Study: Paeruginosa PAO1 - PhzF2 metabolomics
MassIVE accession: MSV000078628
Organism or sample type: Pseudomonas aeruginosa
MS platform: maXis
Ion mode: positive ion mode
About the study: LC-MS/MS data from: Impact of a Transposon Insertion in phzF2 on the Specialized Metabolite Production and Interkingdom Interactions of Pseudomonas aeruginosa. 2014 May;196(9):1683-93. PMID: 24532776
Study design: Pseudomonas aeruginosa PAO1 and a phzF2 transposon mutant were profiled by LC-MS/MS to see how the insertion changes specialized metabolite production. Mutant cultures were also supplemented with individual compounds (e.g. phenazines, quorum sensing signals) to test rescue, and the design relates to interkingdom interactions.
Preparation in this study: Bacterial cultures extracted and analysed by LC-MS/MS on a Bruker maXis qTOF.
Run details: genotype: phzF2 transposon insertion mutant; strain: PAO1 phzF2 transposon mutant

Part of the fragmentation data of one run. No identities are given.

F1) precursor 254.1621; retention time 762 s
86.0782   7; 98.0608   13; 108.0432   8; 110.0710   8; 111.0750   7; 112.0844   12; 117.9587   8; 117.9980   7
120.0833   7; 122.0057   9; 122.0966   13; 125.0708   43; 126.0739   8; 135.0768   8; 136.9562   7; 137.0703   7
152.9551   7; 167.1175   35; 195.1133   100; 196.1162   24; 198.1294   8; 209.1426   8

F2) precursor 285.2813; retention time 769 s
102.0958   8; 109.0488   6; 110.0349   10; 110.0733   9; 112.0507   29; 112.0859   7; 119.0381   15; 125.0775   6
128.0992   6; 128.9947   8; 134.0435   7; 135.0299   35; 135.0820   6; 136.0617   27; 148.0792   6; 152.0583   100
153.0538   9; 160.0760   6; 170.9914   6; 181.1297   6; 198.0742   6; 208.1100   8

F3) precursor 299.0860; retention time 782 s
71.9037   8; 94.0430   10; 95.0891   9; 97.0294   9; 97.1026   10; 125.1016   11; 136.0617   100; 137.0617   9
149.1313   10; 155.0761   11; 156.0711   8; 159.1130   15; 180.0705   8; 184.0972   10; 209.1267   9; 211.0819   9
211.1165   9; 224.0598   11; 231.0401   9; 251.1456   11; 257.2501   9; 275.2626   12

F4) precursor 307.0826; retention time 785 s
97.0311   16; 113.0379   10; 125.0996   6; 134.0433   6; 135.0298   43; 136.0624   82; 137.0031   6; 137.0380   6
137.0625   15; 143.1148   5; 143.9538   6; 151.9802   7; 152.0573   100; 153.0611   11; 154.0622   6; 160.0657   5
174.1377   5; 190.1306   6; 219.0968   7; 226.2243   6; 230.1220   6; 258.8882   6

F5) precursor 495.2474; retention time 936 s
110.0741   13; 158.1236   9; 182.0867   9; 183.1540   14; 185.1626   10; 189.1307   9; 197.1148   9; 200.1289   9
204.0942   9; 215.1074   9; 237.0882   11; 245.1011   8; 247.0110   9; 259.1158   100; 260.1172   23; 280.1266   9
295.1469   9; 312.0899   9; 341.1509   9; 365.1968   10; 397.2478   8; 433.1440   10

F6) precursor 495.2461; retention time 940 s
110.0711   9; 120.0800   10; 129.1023   10; 143.1172   10; 154.0869   15; 156.0738   9; 159.0254   10; 181.0973   9
199.1113   11; 213.1509   9; 219.1145   9; 230.1039   11; 235.0859   10; 247.1202   10; 249.1534   14; 259.1176   100
272.0147   10; 348.1510   9; 369.1765   10; 386.2225   10; 399.1412   10; 432.2333   10

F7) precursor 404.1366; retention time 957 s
97.0314   7; 98.9870   11; 102.0575   7; 115.0363   6; 136.0628   100; 137.0640   12; 138.0274   6; 140.0730   8
144.1067   7; 156.0640   6; 173.1348   8; 189.1526   7; 195.0047   6; 201.1124   10; 204.0886   7; 209.0633   6
225.1162   7; 242.1840   8; 256.2033   7; 323.1948   6; 394.1453   7; 401.2071   7

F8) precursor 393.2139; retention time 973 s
113.0380   9; 120.0799   8; 125.9957   8; 129.1030   9; 149.0246   10; 154.0992   9; 157.0621   8; 158.9953   8
160.0934   8; 161.1145   8; 163.9730   8; 170.0403   8; 173.1258   8; 178.9885   8; 206.1342   8; 213.0900   8
220.0992   9; 229.1603   8; 245.1245   8; 263.0469   8; 282.1446   8; 393.2094   100

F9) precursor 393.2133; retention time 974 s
110.0775   10; 111.0376   8; 112.0735   8; 113.0740   9; 147.0641   8; 149.0248   13; 158.0511   9; 170.0509   9
183.0329   9; 185.1627   8; 192.0807   9; 201.1224   8; 213.1221   9; 215.1425   8; 221.0863   8; 249.1764   8
253.0921   9; 259.1413   8; 283.1315   8; 327.1663   10; 334.1519   9; 393.2152   100

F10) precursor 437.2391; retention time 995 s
119.0511   9; 127.0876   8; 128.0879   7; 143.8848   7; 144.0829   7; 150.0539   8; 155.1557   7; 157.0972   8
168.1081   8; 183.1487   7; 229.1553   12; 235.1502   8; 239.1422   7; 241.1183   7; 268.1602   8; 273.1088   7
301.1552   8; 310.1635   8; 311.1769   8; 326.2062   19; 377.0741   8; 437.2398   100

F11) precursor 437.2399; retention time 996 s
120.0670   7; 123.0434   6; 126.0941   7; 131.0841   6; 171.0955   9; 187.1089   7; 188.0708   6; 203.8898   7
212.1301   7; 215.1380   6; 221.1012   7; 229.1545   16; 230.1546   6; 238.1803   7; 259.1172   9; 267.0571   7
298.0183   6; 300.1618   7; 348.1813   8; 359.1922   7; 374.6790   7; 437.2414   100

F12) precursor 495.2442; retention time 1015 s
110.0669   9; 130.0972   10; 145.0490   9; 150.1389   8; 158.9651   8; 171.1446   8; 197.1006   10; 229.1571   8
233.1042   9; 233.1558   12; 236.1424   8; 240.1427   9; 254.1436   9; 257.1208   8; 259.1148   100; 260.1164   16
302.1049   10; 319.1441   8; 386.1442   9; 399.2245   9; 434.1958   9; 476.2105   8
